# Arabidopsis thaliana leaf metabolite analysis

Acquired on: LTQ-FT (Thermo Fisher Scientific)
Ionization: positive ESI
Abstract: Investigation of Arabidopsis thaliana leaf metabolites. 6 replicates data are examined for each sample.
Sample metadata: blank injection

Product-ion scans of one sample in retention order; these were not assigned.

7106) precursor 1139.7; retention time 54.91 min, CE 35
1010.6 5
1079.7 4
1081.6 100
1082.6 60
1121.0 5
1121.7 33
1122.6 25

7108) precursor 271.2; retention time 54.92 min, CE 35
135.2 13
143.2 5
167.2 12
174.3 4
202.9 15
204.0 14
206.1 16
214.4 8
216.1 6
242.0 37
249.1 27
250.7 20
252.2 7
271.3 100

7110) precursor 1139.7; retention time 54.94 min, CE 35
1079.7 5
1081.6 100
1082.6 70
1083.7 6
1121.6 40
1122.6 28

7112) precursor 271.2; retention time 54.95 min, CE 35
132.4 4
170.3 6
176.8 5
195.4 5
206.1 8
230.1 7
241.9 79
243.0 16
244.0 6
253.2 24
255.2 24
271.4 100

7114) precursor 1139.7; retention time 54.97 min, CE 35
1010.5 4
1081.0 11
1081.6 100
1082.6 61
1083.7 7
1121.6 40
1122.6 29

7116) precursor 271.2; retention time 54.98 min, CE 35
86.7 10
121.4 8
134.2 6
135.3 40
149.2 11
165.2 5
167.1 13
176.5 4
204.3 32
227.2 16
242.2 7
246.1 4
251.0 30
271.2 100

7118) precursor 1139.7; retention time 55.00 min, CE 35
1010.6 6
1053.6 4
1079.7 4
1081.6 100
1082.6 66
1083.6 7
1121.6 43
1122.6 25

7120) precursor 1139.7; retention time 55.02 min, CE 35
1010.4 5
1081.5 100
1082.6 68
1121.6 42
1122.6 26

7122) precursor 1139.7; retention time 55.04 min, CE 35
1010.5 5
1081.6 100
1082.6 59
1083.7 6
1121.6 45
1122.6 24

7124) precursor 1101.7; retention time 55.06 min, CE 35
339.2 5
485.3 12
486.3 8
607.4 9
632.4 5
647.4 20
665.3 100
859.4 4
891.6 6
892.4 11
1043.4 38
1083.6 24

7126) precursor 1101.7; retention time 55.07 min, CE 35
485.3 11
486.2 9
607.3 9
647.3 30
648.4 9
665.2 100
666.3 29
745.3 5
859.3 5
892.3 11
1043.4 36
1044.5 13
1083.5 17
1084.6 12

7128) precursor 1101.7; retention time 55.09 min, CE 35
339.3 6
485.3 12
486.2 9
607.3 9
647.2 18
648.2 7
665.3 100
666.2 21
891.5 8
892.4 12
1043.4 30
1044.4 7
1083.5 23
1084.6 11

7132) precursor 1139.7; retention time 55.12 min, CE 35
1010.5 4
1081.6 100
1082.6 57
1121.6 43
1122.6 27

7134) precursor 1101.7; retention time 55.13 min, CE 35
339.2 7
485.3 16
486.2 7
607.3 12
647.3 21
648.3 5
665.2 100
666.3 20
745.3 4
892.2 15
1043.4 32
1044.5 6
1083.5 23
1084.6 12

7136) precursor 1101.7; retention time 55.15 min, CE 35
485.3 13
486.2 8
607.2 8
632.4 5
647.2 20
648.3 7
665.2 100
666.3 19
892.3 10
1043.4 29
1055.8 7
1077.1 6
1083.6 26
1084.7 8

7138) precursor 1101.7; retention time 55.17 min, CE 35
647.2 14
665.3 100
666.2 20
892.3 15
1043.4 27
1053.3 22
1054.2 18
1055.0 27
1055.9 17
1076.4 17
1077.5 22
1078.6 18
1083.0 22
1083.8 24

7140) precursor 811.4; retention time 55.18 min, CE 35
665.9 10
666.6 11
680.0 58
681.0 13
722.5 22
723.8 10
736.3 100
737.1 88
738.7 6
764.0 10
788.0 34
788.8 8
793.7 15
801.7 19

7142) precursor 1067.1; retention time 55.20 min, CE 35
994.6 49
999.5 32
1018.9 66
1019.8 100
1020.8 92
1021.6 46
1033.9 42
1035.1 33
1037.5 51
1042.0 82
1043.0 76
1043.7 48
1044.4 56
1047.6 37

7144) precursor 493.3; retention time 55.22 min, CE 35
147.2 12
423.9 13
446.0 9
447.0 10
447.9 22
448.8 10
449.9 14
451.1 15
451.9 100
469.3 32
471.7 11
473.8 11
475.1 9
476.1 9

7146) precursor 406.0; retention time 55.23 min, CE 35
361.3 9
361.9 100
362.9 14
387.0 5

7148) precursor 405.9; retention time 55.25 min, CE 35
362.0 100
362.9 8

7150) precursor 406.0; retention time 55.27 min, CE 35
361.9 100
363.0 13
386.8 6

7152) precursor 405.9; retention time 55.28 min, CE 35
361.3 7
361.9 100
362.9 13
386.9 6

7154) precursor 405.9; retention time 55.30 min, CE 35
361.9 100
362.9 13
386.9 6

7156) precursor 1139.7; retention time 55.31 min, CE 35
1010.5 4
1081.6 100
1082.6 57
1121.6 40
1122.6 24

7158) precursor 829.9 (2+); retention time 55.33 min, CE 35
583.3 9
783.8 6
797.7 100
798.5 23
799.1 9
812.5 5
1619.9 34
1620.8 26
1621.8 14
1622.7 6

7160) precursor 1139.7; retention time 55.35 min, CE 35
1081.6 100
1082.6 58
1121.6 39
1122.6 24

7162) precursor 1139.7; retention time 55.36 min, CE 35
1010.6 4
1081.6 100
1082.6 60
1121.6 37
1122.6 23

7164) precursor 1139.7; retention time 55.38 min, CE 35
1010.6 5
1081.6 100
1082.6 55
1121.7 39
1122.6 24

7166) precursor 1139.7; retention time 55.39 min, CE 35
1081.6 100
1082.6 58
1121.6 38
1122.6 25

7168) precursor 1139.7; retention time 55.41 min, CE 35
1010.6 6
1081.6 100
1082.7 61
1083.6 7
1121.6 34
1122.7 24

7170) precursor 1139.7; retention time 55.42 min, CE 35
1081.5 100
1082.7 62
1083.6 6
1121.6 39
1122.5 23

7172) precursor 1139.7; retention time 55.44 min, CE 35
1010.5 5
1081.6 100
1082.6 62
1121.7 38
1122.6 25

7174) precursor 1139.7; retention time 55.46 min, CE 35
1010.6 4
1081.6 100
1082.6 57
1083.7 4
1121.6 39
1122.6 23

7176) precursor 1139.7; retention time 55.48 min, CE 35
1081.6 100
1082.6 56
1121.6 37
1122.6 22

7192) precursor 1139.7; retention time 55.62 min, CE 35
1010.6 4
1081.6 100
1082.6 64
1083.6 5
1121.6 40
1122.6 25

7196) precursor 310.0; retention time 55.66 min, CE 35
177.1 7
202.0 15
204.0 23
208.1 8
209.1 11
244.1 39
245.2 26
246.1 76
247.2 18
267.9 46
269.0 7
281.2 19
282.0 100
283.0 15

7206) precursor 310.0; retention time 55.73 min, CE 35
177.1 9
202.0 11
204.1 22
208.1 9
209.1 8
244.0 32
245.0 24
246.0 63
247.1 19
268.0 34
268.9 6
281.2 17
282.0 100
283.1 11

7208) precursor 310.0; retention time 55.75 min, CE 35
177.0 8
202.0 17
204.0 21
208.0 9
209.1 9
244.1 43
245.1 22
246.1 69
247.2 17
267.9 39
280.0 11
281.1 18
282.0 100
283.1 11

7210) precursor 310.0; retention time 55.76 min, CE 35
177.0 7
202.0 20
204.0 24
209.1 11
244.0 43
245.1 23
246.0 69
247.0 19
267.1 8
267.9 45
279.9 14
281.0 17
282.0 100
283.0 13

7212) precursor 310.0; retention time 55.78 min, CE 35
175.1 7
202.0 22
204.0 23
208.1 7
209.1 12
244.0 59
245.1 26
246.0 65
247.0 18
267.9 45
280.0 25
281.0 12
282.0 100
283.1 11

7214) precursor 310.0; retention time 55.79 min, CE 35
177.1 6
202.0 12
204.0 19
208.2 7
209.1 7
244.0 31
245.1 24
246.1 66
247.0 15
267.1 7
267.9 41
281.0 18
282.0 100
283.1 14

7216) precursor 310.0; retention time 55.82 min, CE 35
177.0 11
202.0 13
203.3 6
204.1 21
209.1 11
244.0 40
245.0 29
246.1 75
247.1 17
267.2 8
267.9 48
281.3 26
282.1 100
283.0 13

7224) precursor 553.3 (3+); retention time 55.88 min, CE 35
425.9 25
457.1 15
481.3 18
533.7 14
541.5 23
542.3 26
575.4 28
621.7 17
632.0 53
676.5 29
690.5 100
691.4 20
701.6 22
733.1 22

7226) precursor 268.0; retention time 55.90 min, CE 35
166.1 8
167.1 9
168.0 7
176.1 6
202.0 20
203.1 11
204.0 39
205.1 5
225.1 5
239.2 14
240.1 100
241.1 8

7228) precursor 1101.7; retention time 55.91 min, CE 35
485.2 11
486.2 9
607.3 9
632.4 4
647.3 19
648.4 6
665.3 100
666.4 23
834.1 5
892.3 11
1043.4 36
1044.4 5
1083.5 25
1084.6 12

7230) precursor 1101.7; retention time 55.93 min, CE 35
339.1 7
485.3 16
486.3 9
607.3 10
647.3 19
648.3 6
665.3 100
666.3 25
891.6 6
892.4 11
1043.4 31
1044.4 8
1083.6 25
1084.5 10

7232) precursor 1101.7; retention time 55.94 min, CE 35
339.2 6
485.3 15
486.3 10
607.3 11
647.3 22
648.4 7
665.2 100
666.2 19
834.2 6
891.2 6
892.3 14
1043.4 37
1083.6 25
1084.7 9

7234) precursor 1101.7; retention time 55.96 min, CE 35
339.2 6
485.3 12
486.2 8
607.3 14
647.2 21
648.2 9
665.3 100
666.3 28
834.4 5
892.4 15
1043.4 34
1044.5 9
1083.4 25
1084.6 15

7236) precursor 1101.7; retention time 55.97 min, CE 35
485.3 14
486.2 9
607.2 9
632.3 5
647.2 20
648.2 6
665.2 100
666.4 23
834.4 5
891.6 7
892.4 16
1043.5 43
1083.6 26
1084.7 11

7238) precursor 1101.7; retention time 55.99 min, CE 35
339.2 5
485.3 12
486.4 9
607.3 10
647.3 22
665.2 100
666.3 18
834.3 4
891.4 5
892.4 13
1043.4 33
1044.5 6
1083.6 20
1084.7 11

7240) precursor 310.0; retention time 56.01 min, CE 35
177.2 7
202.1 12
204.1 25
209.2 8
211.1 7
244.0 40
245.0 24
246.0 70
247.2 19
267.1 8
267.9 49
281.1 21
282.1 100
283.1 16

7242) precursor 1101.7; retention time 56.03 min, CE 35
339.3 5
485.3 13
486.3 10
607.3 9
647.3 21
648.3 6
665.2 100
666.3 25
891.6 6
892.4 13
1043.4 37
1044.5 7
1083.6 25
1084.6 11

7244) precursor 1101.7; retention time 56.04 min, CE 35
485.2 12
486.3 9
607.4 8
647.3 18
648.4 9
665.3 100
666.3 28
891.5 6
892.3 13
1042.8 5
1043.4 29
1044.4 8
1083.5 21
1084.5 15

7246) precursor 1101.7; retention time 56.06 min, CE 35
339.3 5
485.3 15
486.2 9
607.3 9
647.2 20
648.3 5
665.3 100
666.3 21
891.4 5
892.4 15
1043.4 34
1044.5 5
1083.5 24
1084.6 12

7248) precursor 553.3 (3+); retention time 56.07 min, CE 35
457.1 33
533.6 30
538.4 27
541.7 39
542.4 26
575.2 35
576.0 39
622.1 30
632.0 82
676.6 54
690.3 100
691.1 79
702.0 28
733.1 47

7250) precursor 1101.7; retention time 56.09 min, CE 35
339.0 5
485.3 11
486.2 9
607.3 10
647.3 21
648.4 6
665.3 100
666.3 23
834.3 5
891.6 5
892.4 12
1043.4 34
1083.5 25
1084.7 12

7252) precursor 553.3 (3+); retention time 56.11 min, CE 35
425.9 20
456.9 18
529.7 17
533.4 20
538.4 18
541.8 49
575.5 45
622.0 17
631.8 37
632.6 16
676.5 48
690.5 100
691.5 24
733.1 31

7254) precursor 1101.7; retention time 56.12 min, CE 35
339.1 5
485.2 11
486.2 8
607.3 12
632.2 5
647.2 20
648.2 5
665.3 100
666.2 20
891.4 5
892.4 14
1043.3 35
1083.5 25
1084.5 11

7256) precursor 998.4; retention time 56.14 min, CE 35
950.4 52
951.1 29
951.8 60
952.7 73
959.6 38
965.9 28
967.8 32
968.7 100
969.6 30
974.2 40
975.2 38
978.1 25
979.8 45
980.7 23

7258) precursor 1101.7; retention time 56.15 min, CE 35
339.3 6
485.3 15
486.3 10
504.3 4
607.3 10
647.3 21
648.3 7
665.2 100
666.4 22
891.5 6
892.4 12
1043.4 40
1083.5 25
1084.6 14

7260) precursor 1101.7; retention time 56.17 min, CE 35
339.2 6
485.3 14
486.3 9
607.2 9
647.3 24
648.3 8
665.2 100
666.3 22
891.5 6
892.4 14
1043.4 35
1044.4 6
1083.6 20
1084.7 9

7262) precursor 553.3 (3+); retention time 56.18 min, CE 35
425.9 18
457.2 19
533.6 25
538.4 17
541.9 34
575.4 43
622.6 22
631.7 35
632.5 39
676.6 31
690.6 100
691.5 17
701.5 27
733.1 24

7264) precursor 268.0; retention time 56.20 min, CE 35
166.1 8
167.1 7
168.1 7
176.1 6
202.0 20
203.1 8
204.1 39
225.0 4
239.2 18
240.0 100
241.1 10

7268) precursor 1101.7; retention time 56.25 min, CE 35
339.1 5
485.3 12
486.3 9
607.3 8
647.3 21
648.5 5
665.3 100
666.3 18
859.4 5
892.4 13
1043.4 36
1044.5 6
1083.6 23
1084.6 11

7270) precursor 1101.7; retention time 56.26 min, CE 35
339.3 5
485.3 15
486.3 9
607.3 10
647.3 22
648.3 6
665.3 100
666.2 21
891.4 7
892.3 17
1043.4 40
1044.6 5
1083.5 27
1084.6 12

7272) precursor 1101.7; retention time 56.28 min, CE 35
391.1 6
485.3 13
486.2 15
504.4 6
607.4 8
647.2 19
648.4 7
665.3 100
666.4 25
892.4 11
1043.4 35
1044.4 8
1083.5 17
1084.6 9

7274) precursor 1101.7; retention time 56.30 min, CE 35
504.5 13
536.2 20
579.6 14
633.2 12
637.4 16
647.2 24
648.7 18
665.2 100
875.6 43
1013.3 41
1042.3 28
1044.3 68
1044.9 18
1084.7 10

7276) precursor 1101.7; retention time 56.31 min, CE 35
339.3 15
647.0 11
665.2 100
666.4 13
859.3 11
892.3 13
998.7 11
1025.4 13
1043.2 24
1044.5 31
1068.8 10
1073.5 20
1083.6 19
1084.5 14

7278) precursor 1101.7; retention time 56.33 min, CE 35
339.1 7
485.3 11
486.2 8
607.3 8
647.3 17
648.3 6
665.3 100
666.3 19
891.5 8
892.4 14
1043.4 34
1044.4 5
1083.5 23
1084.6 10

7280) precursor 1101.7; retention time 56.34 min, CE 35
485.3 14
486.2 9
607.3 9
647.2 22
648.3 6
665.3 100
666.3 15
834.3 5
891.5 7
892.4 13
1043.3 39
1044.5 4
1083.6 21
1084.6 10

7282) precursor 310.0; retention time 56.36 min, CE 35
175.1 12
202.0 34
208.1 8
209.1 13
238.0 4
244.0 95
245.0 31
265.9 41
280.0 100
281.0 13

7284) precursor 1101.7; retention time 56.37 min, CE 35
485.3 11
607.2 12
647.3 24
665.3 100
666.3 35
858.9 7
892.4 20
970.4 9
1043.4 48
1044.4 20
1045.7 8
1082.9 11
1083.5 30
1084.2 12

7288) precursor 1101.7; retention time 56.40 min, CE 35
485.3 10
486.4 8
607.2 8
647.2 21
648.3 7
665.2 100
666.4 20
891.3 7
892.3 14
1043.4 34
1044.4 7
1083.1 5
1083.7 19
1084.8 8

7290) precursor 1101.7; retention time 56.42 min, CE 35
339.3 5
485.3 12
486.3 9
607.3 9
647.3 21
648.3 5
665.3 100
666.3 19
859.2 5
892.4 14
1043.4 37
1044.5 6
1083.5 23
1084.7 7

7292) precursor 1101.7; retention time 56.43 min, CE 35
485.3 13
486.3 9
504.2 5
607.2 8
647.3 19
648.4 5
665.3 100
666.3 17
834.3 5
892.4 13
1043.4 36
1044.5 4
1083.5 22
1084.7 13

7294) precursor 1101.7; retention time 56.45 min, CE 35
485.3 15
486.3 8
607.3 10
632.3 5
647.3 19
648.2 6
665.2 100
666.2 17
745.3 5
891.5 8
892.3 13
1043.4 38
1083.6 23
1084.7 10

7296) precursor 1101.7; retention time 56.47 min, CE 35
339.2 5
485.2 12
486.2 11
607.3 10
647.3 21
648.3 7
665.3 100
666.3 14
891.7 8
892.4 11
1043.4 38
1044.5 5
1083.6 24
1084.6 10

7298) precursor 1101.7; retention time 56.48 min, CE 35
486.2 13
607.4 20
632.5 9
647.3 19
648.4 6
665.3 100
666.3 43
859.3 9
875.4 6
892.3 21
988.3 6
1043.4 45
1083.4 18
1084.7 17

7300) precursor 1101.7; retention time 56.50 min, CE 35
339.3 7
485.2 11
486.2 9
607.2 11
647.3 26
665.3 100
666.3 34
834.5 7
859.2 7
892.4 19
1043.4 42
1044.5 11
1083.5 25
1084.6 9

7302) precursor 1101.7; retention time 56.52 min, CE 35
485.6 32
486.3 20
607.3 15
647.2 42
648.2 14
665.3 100
666.4 51
745.4 22
893.1 14
971.1 25
1043.6 31
1044.4 20
1055.2 20
1083.5 33

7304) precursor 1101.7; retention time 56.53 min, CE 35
339.2 5
485.2 14
486.2 11
504.4 4
607.2 8
647.2 24
648.4 6
665.3 100
666.3 16
891.6 7
892.4 12
1043.4 40
1083.6 25
1084.6 9

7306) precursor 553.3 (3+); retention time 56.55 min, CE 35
529.5 17
542.0 29
575.2 27
575.9 15
621.9 24
632.0 47
676.3 18
676.9 17
681.5 17
690.5 100
691.5 15
701.5 29
733.2 23
747.0 14

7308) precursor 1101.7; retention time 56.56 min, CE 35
339.2 5
485.3 8
486.4 8
607.4 13
632.3 5
647.3 26
665.3 100
666.3 23
745.2 6
892.5 13
1043.5 28
1044.5 6
1083.5 22
1084.6 9

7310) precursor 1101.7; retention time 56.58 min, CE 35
485.3 13
486.2 7
607.1 6
647.3 23
648.2 6
665.3 100
666.3 43
891.7 8
892.4 13
893.4 6
1043.4 29
1044.4 21
1083.6 25
1084.6 14

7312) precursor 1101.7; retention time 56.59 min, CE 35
485.2 10
486.2 11
608.4 7
632.4 7
647.3 24
648.4 10
665.3 100
666.2 34
859.5 7
892.4 18
1043.4 42
1044.6 9
1083.6 25
1084.7 10

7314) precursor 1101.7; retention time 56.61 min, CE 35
485.2 12
486.3 14
632.2 6
647.2 10
648.4 11
665.2 100
666.4 24
891.5 5
892.3 21
1030.5 5
1043.6 31
1044.6 14
1083.8 45
1084.8 5

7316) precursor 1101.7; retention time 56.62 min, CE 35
339.0 6
485.2 14
486.3 10
607.3 11
647.4 20
648.3 7
665.3 100
666.3 37
891.9 8
892.6 15
1043.4 27
1044.3 11
1083.5 31
1084.7 15

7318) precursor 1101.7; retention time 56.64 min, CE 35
339.1 5
485.3 13
486.2 9
607.3 9
647.3 22
648.3 5
665.2 100
666.4 13
834.4 6
891.5 6
892.4 13
1043.4 39
1083.6 25
1084.7 8

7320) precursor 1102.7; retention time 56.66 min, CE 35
339.2 5
485.3 11
486.3 9
607.3 8
647.3 17
648.3 6
665.3 100
666.3 27
892.4 12
893.5 6
1043.4 34
1044.5 17
1083.6 21
1084.6 14

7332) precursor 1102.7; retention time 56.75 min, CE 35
485.2 11
486.3 13
607.4 7
647.3 20
648.4 9
665.3 100
666.3 40
667.3 7
859.4 7
892.3 16
1043.4 34
1044.5 16
1083.6 25
1084.6 16

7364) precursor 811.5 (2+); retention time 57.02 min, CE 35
665.7 14
666.5 10
679.9 68
680.5 37
722.6 23
736.2 82
737.0 100
737.9 9
788.0 24
801.8 20
1065.4 13
1164.6 27
1165.5 14
1221.4 10
